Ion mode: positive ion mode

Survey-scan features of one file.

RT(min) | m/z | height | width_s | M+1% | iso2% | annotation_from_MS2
4.91 | 280.139 | 1.7e6 | 22 | 21 | - | C11H22NO7+
4.93 | 263.157 | 1.0e6 | 29 | - | - |
4.96 | 205.097 | 5.0e6 | 17 | 11 | - |
4.96 | 122.081 | 9.2e5 | 45 | - | - |
4.99 | 188.070 | 3.6e6 | 15 | 10 | - |
4.99 | 245.161 | 9.6e5 | 24 | - | - | C10H21N4O3+
5.02 | 130.050 | 4.4e6 | 9 | 10 | 3 |
5.05 | 189.087 | 7.0e6 | 11 | 11 | 3 |
5.05 | 88.076 | 1.3e6 | 41 | - | - |
5.05 | 190.084 | 9.8e5 | 11 | 12 | - |
5.05 | 172.060 | 8.6e5 | 11 | - | - |
5.08 | 138.055 | 9.0e7 | 19 | 8 | - | C7H8NO2+
5.08 | 204.134 | 1.2e7 | 24 | 9 | 1 | C8H18N3O3+
5.08 | 185.165 | 6.0e6 | 19 | 10 | - | C10H21N2O+
5.08 | 83.061 | 6.0e6 | 38 | - | - |
5.08 | 300.277 | 9.8e5 | 43 | 42 | - |
5.11 | 130.050 | 3.3e6 | 9 | 14 | 4 |
5.18 | 201.087 | 3.2e6 | 19 | 10 | - | C8H13N2O4+
5.18 | 487.178 | 9.6e5 | 19 | 22 | - |
5.21 | 112.051 | 4.0e6 | 20 | 7 | 6 |
5.21 | 244.093 | 3.9e6 | 21 | 10 | 2 |
5.21 | 170.092 | 2.4e6 | 7 | - | - |
5.21 | 159.076 | 7.8e5 | 17 | 13 | - |
5.24 | 139.058 | 4.1e6 | 9 | - | - |
5.24 | 148.097 | 3.4e6 | 24 | 7 | - | C6H14NO3+
5.24 | 218.113 | 2.3e6 | 19 | 9 | 12 | Acetylcitrulline, C8H15N3O4 [M+H]+
5.24 | 282.119 | 2.0e6 | 15 | 12 | - |
5.27 | 104.071 | 1.4e7 | 19 | - | - |
5.30 | 157.061 | 9.0e6 | 19 | 6 | 1 |
5.33 | 130.086 | 4.4e6 | 11 | - | - |
5.33 | 176.128 | 1.1e6 | 27 | - | - | C8H18NO3+
5.33 | 261.144 | 7.8e5 | 23 | 14 | - | gamma-Glutamylleucine, C11H20N2O5 [M+H]+
5.36 | 72.081 | 4.1e6 | 13 | 8 | - |
5.36 | 124.087 | 9.5e5 | 27 | - | - |
5.40 | 170.092 | 4.2e6 | 15 | 8 | - |
5.40 | 128.143 | 1.8e6 | 10 | 8 | - |
5.43 | 72.081 | 4.9e6 | 10 | 7 | - |
5.43 | 119.083 | 1.6e6 | 19 | 6 | - |
5.46 | 130.159 | 1.5e7 | 23 | 8 | - |
5.46 | 304.175 | 2.2e6 | 31 | 16 | - | CAR 7:1;O2, C14H25NO6 [M+H]+
